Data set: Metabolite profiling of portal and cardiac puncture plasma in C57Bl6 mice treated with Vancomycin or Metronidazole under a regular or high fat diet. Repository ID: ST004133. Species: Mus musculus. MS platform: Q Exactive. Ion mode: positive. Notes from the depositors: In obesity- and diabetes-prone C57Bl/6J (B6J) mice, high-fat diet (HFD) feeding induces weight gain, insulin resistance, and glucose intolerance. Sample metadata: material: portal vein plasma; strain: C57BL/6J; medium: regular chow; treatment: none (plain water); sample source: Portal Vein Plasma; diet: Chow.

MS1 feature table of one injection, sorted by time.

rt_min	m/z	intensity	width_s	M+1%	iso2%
3.38	199.143	8.9e5	15	13	-
3.39	668.142	2.0e6	14	-	-
3.39	651.139	3.1e5	14	-	-
3.40	74.096	4.5e5	7	-	-
3.40	74.351	4.3e5	2	-	-
3.41	774.213	7.1e5	9	50	-
3.41	631.157	5.5e5	14	-	-
3.42	670.141	4.6e5	15	-	-
3.43	165.111	5.0e5	17	-	-
3.44	667.135	2.0e6	14	-	-
3.44	669.130	4.3e5	13	-	-
3.44	697.205	4.1e5	18	43	35
3.44	114.091	3.6e5	46	-	-
3.44	116.045	8.3e5	3	-	-
3.44	674.129	2.4e5	8	38	33
3.47	666.126	4.3e5	17	-	-
3.49	74.060	2.3e5	15	-	-
3.50	703.134	3.6e5	8	46	59
3.50	299.977	1.8e5	16	-	-
3.51	650.131	2.4e5	7	-	-
3.53	223.987	3.7e5	52	-	-
3.54	114.054	2.0e5	15	-	-
3.55	239.138	2.6e5	12	15	-
3.56	211.188	9.8e5	15	-	-
3.56	208.063	6.7e5	11	-	-
3.57	281.194	2.2e5	19	-	-
3.60	199.045	3.7e5	14	-	-
3.60	131.056	3.1e5	14	-	-
3.60	144.981	4.0e5	1	-	-
3.60	146.979	2.0e5	1	-	-
3.62	160.054	4.9e5	14	-	-
3.62	134.026	1.7e6	3	-	-
3.63	116.045	2.7e6	15	3	-
3.63	205.063	2.0e5	19	-	-
3.64	121.067	1.9e5	11	-	-
3.64	181.032	6.9e5	10	5	-
3.65	156.039	3.4e5	16	10	-
3.65	123.049	2.2e5	3	-	-
3.65	231.071	1.9e6	15	-	-
3.65	188.065	1.2e6	16	-	-
3.65	124.052	2.2e5	2	-	-
3.66	160.047	1.8e5	14	-	-
3.66	157.071	2.0e5	16	-	-
3.67	285.091	4.8e5	11	14	-
3.67	436.157	5.8e5	18	-	-
3.67	124.052	3.1e5	1	-	-
3.68	270.168	4.2e5	14	-	-
3.68	123.050	2.9e5	2	-	-
3.70	86.096	1.9e5	6	-	-
3.70	241.038	6.3e5	12	9	-
3.71	216.122	6.2e5	12	13	-
3.72	224.039	2.0e6	11	7	9
3.72	222.024	1.1e6	11	8	11
3.72	247.091	1.0e6	18	-	-
3.72	242.030	8.5e5	11	10	-
3.72	251.076	8.2e5	17	-	-
3.72	218.137	3.2e5	12	-	-
3.72	726.141	2.7e5	6	40	38
3.72	275.104	2.4e5	15	-	-
3.72	130.049	1.5e6	8	7	-
3.72	162.021	1.2e6	11	-	-
3.72	226.142	5.0e5	12	-	-
3.72	130.031	3.2e5	10	-	-
3.72	158.080	3.2e5	8	-	-
3.72	449.105	2.0e5	16	-	-
3.73	88.021	3.6e5	11	-	-
3.73	269.097	1.8e5	9	-	-
3.73	147.075	1.3e6	12	-	-
3.73	256.029	8.1e5	12	-	-
3.73	115.050	6.4e5	16	-	-
3.73	185.127	5.2e5	12	-	-
3.73	178.032	4.6e5	11	-	-
3.73	135.101	2.8e5	64	-	-
3.73	193.087	2.8e5	7	-	-
3.74	137.045	7.0e5	17	-	-
3.74	210.113	3.7e5	6	-	-
3.75	123.050	4.5e5	6	-	-
3.75	250.986	3.6e5	32	-	-
3.75	313.089	2.1e5	7	-	-
3.75	153.054	2.0e5	16	-	-
3.76	129.065	1.2e6	11	6	-
3.77	369.348	3.1e5	1	-	-
3.78	123.059	4.1e5	4	16	-
3.78	314.085	3.8e5	7	-	-
3.79	238.142	2.1e5	11	-	-
3.79	123.061	1.9e5	4	-	-
3.79	199.107	2.1e5	12	-	-
3.79	123.059	4.0e5	4	16	-
3.80	123.051	2.4e5	2	-	-
3.81	132.065	4.2e5	11	-	-
3.82	209.137	9.3e5	16	-	-
3.82	162.075	3.8e5	14	-	-
3.82	330.152	2.5e5	15	-	-
3.84	249.074	2.3e5	14	-	-
3.84	168.122	7.3e5	15	-	-
3.84	230.101	3.6e5	14	12	-
3.85	302.121	2.7e6	16	-	-
3.85	190.070	6.0e5	12	-	-
3.85	172.059	3.6e5	12	-	-
3.85	133.085	2.8e5	19	-	-
3.85	369.349	2.2e5	2	27	-
3.87	303.124	3.8e5	15	-	-
3.88	89.059	2.5e5	20	-	-
3.88	90.054	1.8e5	13	-	-
3.92	152.099	2.3e5	16	-	-
3.98	480.275	2.9e5	11	-	-
3.99	121.039	1.0e6	3	-	-
4.00	177.042	3.8e5	16	-	-
4.01	139.049	2.9e6	9	6	-
4.01	121.039	1.1e6	6	-	-
4.01	284.204	2.5e5	14	-	-
4.01	498.285	2.9e5	13	-	-
4.03	146.059	2.9e5	9	-	-
4.03	267.178	5.8e5	13	-	-
4.04	251.126	1.9e5	6	18	-
4.04	179.039	3.8e5	17	-	-
4.04	340.100	3.0e5	6	-	-
4.05	316.084	3.2e5	5	-	-
4.05	120.044	3.2e5	5	-	-
4.05	134.059	8.7e5	3	-	-
4.06	462.194	3.0e5	6	-	-
4.07	145.049	3.9e5	3	-	-
4.07	138.054	3.2e5	6	-	-
4.07	284.052	2.0e5	11	-	-
4.07	212.112	9.4e5	3	7	-
4.07	180.086	3.4e5	3	-	-
4.07	171.101	2.5e5	5	-	-
4.08	194.047	1.6e6	9	7	-
4.08	130.049	1.3e6	12	6	13
4.08	134.059	1.1e6	6	-	-
4.08	136.061	9.9e5	11	-	-
4.08	214.179	6.4e5	9	-	-
4.08	251.089	5.8e5	11	-	-
4.08	219.075	5.8e5	45	-	-
4.08	178.052	4.8e5	3	-	-
4.08	202.106	4.4e5	7	-	-
4.08	163.059	3.3e5	3	-	-
4.08	354.064	3.2e5	11	-	-
4.08	147.050	3.1e5	5	-	-
4.08	228.194	2.6e5	14	-	-
4.08	297.142	2.6e5	8	-	-
4.08	717.194	2.6e5	5	-	-
4.08	664.192	2.4e5	5	36	-
4.08	199.107	2.3e5	3	-	-
4.08	201.061	2.1e5	10	-	-
4.08	153.090	2.0e5	6	-	-
4.08	136.042	2.0e5	3	-	-
4.08	190.106	5.6e5	11	-	-
4.08	188.073	4.8e5	20	-	-
4.08	146.055	4.4e5	3	-	-
4.08	104.045	3.8e5	3	-	-
4.08	183.075	2.3e5	8	-	-
4.08	116.070	7.3e5	6	-	-
4.08	189.061	5.3e5	15	-	-
4.08	115.045	2.0e5	1	-	-
4.09	679.121	6.4e5	7	37	-
4.09	188.066	2.6e5	12	-	-
4.09	332.071	2.4e5	6	-	-
4.09	252.097	2.3e5	10	-	-
4.10	327.137	2.7e5	9	-	-
4.10	107.052	2.0e5	11	-	-
4.10	86.059	3.0e5	10	-	-
4.11	681.119	2.7e5	6	-	-
4.11	654.124	2.1e5	5	-	-
4.11	337.050	1.9e5	6	-	-
4.12	147.075	7.4e5	9	-	-
4.12	203.076	3.7e5	8	-	-
4.12	128.045	3.0e5	8	-	-
4.12	616.171	1.5e6	10	37	-
4.12	667.135	5.1e5	10	51	-
4.12	682.121	2.3e5	7	42	-
4.12	632.166	2.3e5	7	-	-
4.12	141.998	2.1e5	12	-	-
4.12	697.205	5.2e5	9	-	-
4.12	664.156	4.0e5	5	-	-
4.12	133.052	2.5e5	5	-	-
4.12	658.505	2.4e5	8	-	-
4.12	700.130	2.4e5	6	48	34
4.12	699.204	1.8e5	9	-	-
4.13	669.174	1.4e6	9	45	-
4.13	232.189	4.2e5	8	-	-
4.13	652.148	2.6e5	8	-	-
4.13	670.119	2.2e5	5	34	34
4.13	748.222	3.9e5	5	48	15
4.14	717.158	5.5e5	6	41	35
4.14	342.246	2.6e5	11	-	-
4.15	171.050	1.9e5	8	-	-
4.16	478.792	1.3e6	9	12	-
4.16	133.055	4.0e5	5	-	-
4.16	86.096	2.3e5	1	-	-
4.16	481.793	3.6e5	8	-	-
4.16	155.042	1.0e6	7	-	-
4.16	116.046	3.5e5	9	-	-
4.16	115.045	3.2e5	6	-	-
4.16	360.066	2.7e5	7	-	-
4.16	496.763	2.6e5	7	-	-
4.16	133.052	2.3e5	5	-	-
4.16	698.208	2.3e5	9	-	-
4.16	133.067	2.3e5	9	-	-
4.17	178.118	9.1e5	7	-	-
